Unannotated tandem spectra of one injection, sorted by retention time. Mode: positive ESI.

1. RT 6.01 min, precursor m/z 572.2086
466.165 100.0
467.168 47.3
372.120 35.5
107.049 32.3
184.075 12.6
278.079 9.5
212.070 8.8
373.126 7.3
468.171 7.0
177.052 6.3
371.124 5.7
250.087 5.6
266.075 5.0
257.156 4.8

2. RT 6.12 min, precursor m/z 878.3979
308.126 100.0
309.129 20.6
326.137 12.1

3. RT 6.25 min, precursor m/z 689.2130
451.179 100.0
450.170 40.4
557.217 26.0
344.128 22.3
452.182 22.2
345.135 20.9
357.137 16.6
356.128 14.6
107.049 12.7
272.074 8.2
556.212 8.2
284.074 8.0
558.221 7.5
358.144 6.2

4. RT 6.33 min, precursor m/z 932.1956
279.147 100.0
220.072 17.4
280.151 16.9
278.140 6.1
219.063 5.6
192.041 3.6

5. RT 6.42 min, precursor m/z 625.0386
622.029 100.0
623.032 17.6
540.007 11.1
477.990 4.0
558.017 3.4

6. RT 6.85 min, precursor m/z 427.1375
132.054 100.0
256.143 34.0
173.094 29.7
147.078 23.8
159.078 17.8
258.158 14.3
164.045 6.9
241.119 6.5
133.058 5.8
289.120 4.9
131.048 4.6
322.105 4.5
148.090 4.1
257.149 3.9

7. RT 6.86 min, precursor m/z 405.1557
135.080 100.0
201.129 23.0
136.086 10.3
173.096 10.3
216.151 9.8
121.064 9.6
147.082 8.7
125.093 7.8
159.080 7.6
160.089 6.8
111.081 6.1
137.094 5.6
107.084 5.3
104.106 4.6

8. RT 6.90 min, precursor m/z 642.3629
339.290 100.0
340.293 29.6
220.037 12.1
188.092 6.9
341.296 4.8
286.990 4.7
121.101 4.5
97.101 3.3

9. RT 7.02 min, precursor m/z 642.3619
339.290 100.0
558.319 32.1
188.091 30.6
340.293 18.5
540.310 15.0
559.324 9.6
152.070 9.1
122.060 9.0
294.074 8.9
463.229 7.1
606.341 6.5
193.089 6.2
220.036 5.6
459.247 5.5

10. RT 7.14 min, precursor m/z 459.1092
256.143 100.0
147.078 51.7
132.054 19.3
159.077 14.9
257.146 11.4
164.027 6.2
148.081 5.7
258.158 4.6
419.249 4.4
288.112 3.6
459.105 3.4
190.962 3.1

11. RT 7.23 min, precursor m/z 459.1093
132.055 100.0
256.143 69.1
173.093 41.5
147.078 20.2
159.078 18.3
457.277 18.0
133.058 13.8
257.147 11.1
164.045 9.4
131.045 7.0
241.120 7.0
150.065 4.6
174.098 3.9
148.082 3.2

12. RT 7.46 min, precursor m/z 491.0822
256.144 100.0
147.078 25.2
257.144 18.7
132.053 17.3
159.079 10.9
313.271 6.5
239.235 4.5
160.079 4.3
184.078 3.7
173.094 3.2

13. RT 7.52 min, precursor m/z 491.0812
256.144 100.0
132.055 54.1
173.094 19.9
147.078 15.3
257.149 14.8
322.104 10.7
159.077 10.2
289.122 7.7
164.046 4.2
133.059 4.1
241.123 3.5
131.046 3.5

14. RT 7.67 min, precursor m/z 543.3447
487.279 100.0
104.107 43.6
146.982 31.5
341.308 29.4
488.285 17.5
443.250 3.9
489.285 3.7

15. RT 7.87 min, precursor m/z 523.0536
256.143 100.0
132.055 50.1
257.148 24.3
184.073 22.0
173.093 16.9
147.078 14.1
159.077 6.6
241.120 5.6
289.123 5.0
290.133 5.0
193.066 4.4
164.047 3.6
521.352 3.1

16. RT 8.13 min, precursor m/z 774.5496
184.074 100.0
385.274 41.6
774.560 13.0
390.274 11.6
386.277 11.5
146.979 9.9
185.077 7.6
577.514 6.3
721.476 5.9
597.482 5.4
133.101 5.2
121.104 4.8

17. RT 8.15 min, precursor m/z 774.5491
184.073 100.0
385.270 30.1
390.277 13.0
146.982 11.4
387.276 10.3
575.498 7.9
597.481 7.1
185.078 6.8
386.279 6.7
771.472 6.4
633.521 6.3
771.535 6.0
105.067 5.1

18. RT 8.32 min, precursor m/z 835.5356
575.502 100.0
576.505 43.8
184.073 32.0
577.515 13.5
780.551 8.2
146.981 7.4
782.566 7.1
239.235 6.7
95.084 4.9
578.523 4.2
337.282 4.1
781.552 4.1
721.492 4.0
599.500 3.9

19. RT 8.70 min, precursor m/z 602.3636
602.363 100.0
309.279 8.3
310.278 4.3

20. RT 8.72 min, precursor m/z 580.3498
580.351 100.0
578.666 6.8
309.281 5.3
578.592 4.3
310.286 4.2
277.144 3.8

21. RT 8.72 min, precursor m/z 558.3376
558.336 100.0
309.280 12.0
371.264 2.3
310.289 2.1
184.072 1.9

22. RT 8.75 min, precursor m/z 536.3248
536.325 100.0
309.277 8.6
362.265 4.7
371.764 3.5
264.264 3.5

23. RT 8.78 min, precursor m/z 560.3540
560.353 100.0
544.474 9.7
309.286 9.5
558.331 4.2
558.435 4.2
478.334 3.6

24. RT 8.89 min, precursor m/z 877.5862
877.586 100.0
603.534 14.4
146.980 5.0
760.480 4.1
604.545 3.8
808.580 3.6
809.589 2.9
184.072 2.9
749.524 2.5
310.282 2.3
725.560 2.1
309.281 1.8
605.546 1.8
502.330 1.8

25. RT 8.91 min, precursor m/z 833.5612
833.563 100.0
184.074 50.4
575.503 37.2
576.507 15.5
204.088 4.5
146.981 4.1
649.514 4.0
773.513 4.0
768.488 3.8
186.075 3.6
577.519 3.5
774.497 2.9
561.522 2.7
830.559 2.7

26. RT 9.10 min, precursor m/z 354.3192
184.072 100.0
264.269 56.8
125.002 21.8
86.097 14.6
230.140 13.6
265.272 12.0
185.079 7.4
99.064 6.0
121.102 5.5
266.273 5.3
256.264 4.9
113.079 4.8

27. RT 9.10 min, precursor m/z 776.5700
184.073 100.0
146.981 18.7
389.307 13.8
776.572 9.1
721.478 9.0
185.075 7.9
597.485 7.9
773.519 5.7
730.480 5.0
390.307 4.9
385.273 4.9
577.520 4.3
164.006 3.8
86.097 3.7

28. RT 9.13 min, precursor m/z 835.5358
184.074 100.0
575.506 41.3
576.511 22.4
577.511 8.9
769.503 8.0
782.564 7.0
185.077 6.2
146.981 5.3
239.239 4.7
833.582 4.2
832.582 3.8
561.523 3.5
279.272 3.3
650.518 3.0

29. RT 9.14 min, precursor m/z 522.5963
522.599 100.0
184.074 16.0
237.114 4.6
86.097 4.1
177.091 3.6

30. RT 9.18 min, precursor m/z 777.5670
184.074 100.0
146.981 21.5
389.305 18.9
723.489 8.3
597.490 6.9
599.503 6.7
185.076 6.1
577.519 5.4
721.472 5.0
390.309 3.9
86.097 3.5
385.274 3.4
598.495 3.2

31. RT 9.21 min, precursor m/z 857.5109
283.020 100.0
184.074 36.1
857.520 24.1
575.500 14.4
794.512 13.2
603.541 9.5
601.519 9.5
284.019 7.4
576.503 6.4
577.512 5.7
795.503 5.7
209.077 5.7
799.528 5.0
285.026 4.7

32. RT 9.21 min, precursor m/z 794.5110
184.073 100.0
794.507 55.9
651.530 18.4
652.546 10.1
666.482 9.3
185.074 7.6
146.981 7.3
542.490 6.4
167.979 5.6
606.547 5.3
164.009 5.1
726.556 5.1
749.511 4.9
755.506 4.9

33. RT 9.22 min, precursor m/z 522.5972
522.598 100.0
184.074 21.9
481.244 4.6
519.366 3.9

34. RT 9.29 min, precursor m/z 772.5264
184.073 100.0
729.484 45.6
772.525 41.5
164.009 37.3
730.488 29.3
631.505 21.7
389.305 19.3
120.966 17.8
629.548 12.5
769.499 12.3
632.504 9.7
609.526 8.3
185.076 7.2
630.562 6.9

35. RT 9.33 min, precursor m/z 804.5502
184.073 100.0
146.982 53.3
625.516 24.7
749.508 24.5
804.545 16.5
621.483 11.1
603.535 10.0
750.513 9.6
626.520 9.0
745.475 7.4
623.503 7.0
747.502 5.6
622.491 5.5
185.077 3.9

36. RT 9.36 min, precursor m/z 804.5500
184.073 100.0
146.983 36.2
625.517 23.8
749.507 20.3
603.537 14.4
621.486 13.4
804.549 11.2
626.519 8.8
750.514 8.1
746.478 7.0
745.480 6.3
185.079 5.5
623.499 5.3
622.492 5.2

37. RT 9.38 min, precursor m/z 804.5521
184.073 100.0
146.981 36.6
625.518 20.6
749.509 18.7
603.533 11.3
621.484 11.0
804.551 10.8
745.474 7.3
626.520 7.2
750.515 6.2
623.502 5.6
185.076 5.5
604.540 4.1
601.517 4.1

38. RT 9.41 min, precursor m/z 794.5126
184.073 100.0
794.511 33.4
651.531 13.1
146.982 9.8
185.075 9.1
86.097 5.6
792.552 5.6
652.540 5.0
164.009 4.9
625.518 4.7
195.003 4.1
791.545 3.5
599.501 3.2

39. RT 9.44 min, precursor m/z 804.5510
184.073 100.0
146.982 34.8
625.515 23.9
749.506 19.2
603.533 10.4
621.485 9.1
750.516 8.2
185.075 6.6
623.499 6.6
747.488 6.6
626.519 6.1
804.550 5.8
86.098 4.8
745.477 4.8

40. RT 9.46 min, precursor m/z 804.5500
184.073 100.0
146.982 25.1
749.508 14.2
625.517 13.8
603.535 9.2
86.097 6.1
621.485 6.0
804.554 5.9
623.501 4.5
745.481 4.5
750.506 4.4
185.077 4.2
626.518 4.2
747.491 3.9

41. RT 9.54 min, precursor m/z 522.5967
522.597 100.0
184.075 22.4
123.041 3.2
197.080 3.0
519.359 3.0
71.085 2.6
519.431 2.6
209.075 2.4
270.314 2.3
223.091 2.3

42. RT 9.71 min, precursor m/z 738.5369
184.073 100.0
601.519 82.5
361.274 37.6
602.525 21.4
389.304 17.6
313.275 15.3
306.277 12.7
599.504 12.7
433.236 12.4
308.294 11.3
203.181 10.0
378.274 9.6
164.009 9.3
265.250 8.1

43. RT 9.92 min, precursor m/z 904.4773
305.981 100.0
904.478 43.3
306.982 13.2
602.255 11.6
289.987 5.4
303.985 5.3
184.072 4.7
104.108 4.6
603.534 3.3
288.978 3.2
86.097 3.1

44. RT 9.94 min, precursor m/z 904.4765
305.980 100.0
904.478 41.4
306.983 13.9
303.985 6.9
289.986 6.6
307.984 6.5
184.073 6.4
104.107 5.2
602.252 4.5
603.257 4.4
288.976 3.4
603.534 3.1
804.555 3.0

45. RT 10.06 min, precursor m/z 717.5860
184.073 100.0
308.295 48.4
575.503 34.0
306.279 18.4
309.299 13.0
576.505 9.2
313.274 7.9
307.283 7.1
185.076 5.9
577.508 5.8
282.282 5.6
237.223 3.4

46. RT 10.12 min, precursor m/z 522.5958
522.598 100.0
184.074 17.5
519.347 2.6
237.110 2.5
519.413 1.9
520.395 1.8
265.142 1.7
97.064 1.5
298.343 1.4
165.052 1.3
335.184 1.3
391.243 1.3

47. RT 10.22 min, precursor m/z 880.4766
305.982 100.0
880.475 48.7
306.981 17.4
812.522 6.7
184.075 6.2
575.503 5.2
813.521 3.9
104.107 3.5
307.984 3.3
878.477 3.0

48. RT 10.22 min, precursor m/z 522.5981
522.598 100.0
184.073 13.9
519.367 2.5
267.120 1.8
298.353 1.7
270.314 1.6
123.040 1.5
299.349 1.4
465.252 1.3

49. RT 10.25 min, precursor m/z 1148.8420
184.074 100.0
780.549 55.9
758.569 36.2
781.553 24.9
759.573 19.5
721.476 13.6
597.487 10.1
146.981 8.9
782.559 6.8
722.484 5.7
760.577 4.6
185.075 4.1

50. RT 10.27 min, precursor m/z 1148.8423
184.074 100.0
780.551 54.0
758.570 36.9
781.555 24.0
759.572 20.1
721.479 16.1
597.484 9.5
146.981 8.6
782.557 8.5
722.479 8.4
598.489 5.5
185.079 4.6
760.575 4.4
575.503 3.1

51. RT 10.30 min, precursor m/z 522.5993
522.596 100.0
184.074 15.2
270.315 3.3
298.348 3.2
123.042 2.2
293.137 1.6

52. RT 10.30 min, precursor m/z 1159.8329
780.551 100.0
184.073 55.7
781.554 47.1
721.480 33.8
597.486 18.8
758.571 17.6
782.561 17.4
146.982 15.2
722.478 11.6
759.571 8.0
598.494 7.4
783.565 6.4
575.501 4.2
723.487 4.2

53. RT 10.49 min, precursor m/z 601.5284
601.528 100.0
557.502 4.6
123.040 2.1
599.318 1.7
599.451 1.6
599.528 1.5
255.122 1.4

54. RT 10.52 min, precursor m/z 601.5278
601.530 100.0
557.501 12.1
599.510 4.7
123.042 4.1
197.078 4.0
558.498 2.7
599.452 2.6
411.230 2.4

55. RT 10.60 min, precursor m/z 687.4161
687.414 100.0
685.434 47.5
685.573 17.6
237.112 7.0
684.438 6.8
339.291 6.2
147.042 5.1
123.041 5.0
209.078 5.0

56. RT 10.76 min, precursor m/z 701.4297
701.429 100.0
184.073 63.0
699.593 8.6
337.274 8.5
699.365 8.4
603.542 7.2
698.480 7.2
600.512 6.9
255.120 6.8
181.084 6.5
339.287 6.3
604.538 6.0
699.539 5.8
221.115 5.5

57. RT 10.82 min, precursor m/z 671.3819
671.387 100.0
669.412 19.9
669.332 13.1
311.295 12.8
181.085 10.0
255.119 8.9
312.302 8.5
575.507 8.4
237.108 8.3
329.160 8.0
123.044 7.9
573.482 7.0
223.094 6.6
239.128 6.6

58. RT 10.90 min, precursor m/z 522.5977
522.597 100.0
184.073 7.2
519.357 2.9
270.316 2.5
185.076 2.5
209.078 2.3
463.270 2.2
520.574 2.1
235.132 2.1
205.082 2.1
295.118 2.0
295.146 1.9
165.050 1.9
278.142 1.7

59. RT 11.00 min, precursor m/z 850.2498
355.071 100.0
356.070 36.0
371.101 30.9
359.029 29.0
299.063 27.9
429.089 25.0
223.065 19.6
357.067 19.4
285.010 13.0
281.052 12.4
341.020 11.7
372.100 11.3
360.029 10.4
267.000 9.1

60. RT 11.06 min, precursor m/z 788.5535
184.074 100.0
729.481 12.9
185.078 10.1
788.552 9.9
146.981 7.7
730.485 7.0
605.491 4.5
786.594 3.8
785.586 3.4

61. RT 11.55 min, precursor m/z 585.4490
585.449 100.0
253.106 5.5
583.467 5.5
237.113 5.5
582.280 5.0
583.391 5.0
345.157 4.9
181.086 4.7
211.094 4.4
153.052 4.2
195.098 4.2
209.078 4.2
327.172 4.0
281.138 3.9

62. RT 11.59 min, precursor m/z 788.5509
184.073 100.0
146.982 34.0
729.486 33.0
788.545 31.4
730.487 22.1
785.552 19.1
605.484 15.7
279.267 8.1
606.493 8.0
584.508 6.6
185.076 6.3
786.053 5.5
731.497 5.5
786.592 4.8

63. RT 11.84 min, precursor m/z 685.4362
685.436 100.0
685.562 0.5

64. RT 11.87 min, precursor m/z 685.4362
685.436 100.0

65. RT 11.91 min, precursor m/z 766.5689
184.074 100.0
101.071 13.6
164.007 11.2
625.516 6.0
185.075 4.5
723.497 4.4
124.999 4.0
603.536 3.3
120.965 3.2

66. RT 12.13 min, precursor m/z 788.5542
184.073 100.0
788.551 67.4
146.982 53.8
729.479 51.7
730.488 23.9
187.036 21.7
605.487 17.7
731.518 11.0
745.474 8.1
237.112 7.9
279.274 7.2
205.046 7.0
195.100 7.0
785.596 6.7

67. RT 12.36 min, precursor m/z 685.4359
685.438 100.0
683.433 10.2
311.148 7.7
197.078 5.6
123.042 5.2
683.560 5.1
181.081 5.0
683.368 5.0
339.146 4.7
277.140 4.6
147.009 4.3
251.123 4.0
341.154 3.9
343.178 3.9

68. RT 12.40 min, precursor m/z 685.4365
685.440 100.0
683.425 7.7
683.551 7.5
683.354 7.1
123.041 6.8
683.614 5.7
237.114 4.7
323.145 4.1
311.139 3.8
423.196 3.8
90.978 3.8
411.200 3.6

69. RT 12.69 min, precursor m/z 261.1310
261.131 100.0
147.080 4.2
105.068 3.9
164.105 3.5
189.090 3.2
179.102 2.9

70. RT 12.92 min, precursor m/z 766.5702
184.074 100.0
766.563 11.5
185.077 8.2
164.010 6.1
625.513 6.1
723.499 4.2
120.966 3.8
237.115 3.5
603.538 3.4
765.020 3.2

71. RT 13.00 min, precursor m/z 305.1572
305.158 100.0
303.141 17.7
249.112 5.0
247.093 3.2

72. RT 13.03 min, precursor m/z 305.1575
305.158 100.0
303.144 13.3
249.110 3.7

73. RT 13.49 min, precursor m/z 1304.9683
701.961 100.0
703.957 41.6
622.022 21.0
1304.982 19.3
711.954 17.2
683.949 16.8
702.956 11.2
712.954 6.9
713.953 6.0
685.959 5.0

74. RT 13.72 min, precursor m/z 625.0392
622.029 100.0
623.032 17.5
540.007 10.6
477.990 4.1
558.017 3.4

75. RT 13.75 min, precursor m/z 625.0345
622.029 100.0
623.032 17.8
540.006 11.0
477.989 4.3
558.017 3.7

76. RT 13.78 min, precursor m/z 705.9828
644.009 100.0
705.980 16.3
602.030 16.1
645.022 10.7
685.977 5.3

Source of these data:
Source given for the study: food metagenome
MS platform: maXis
Method: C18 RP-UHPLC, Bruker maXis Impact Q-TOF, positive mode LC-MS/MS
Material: food and beverage
Extract: ethanol
Study: Global Foodomics dataset 3500
Tags: food
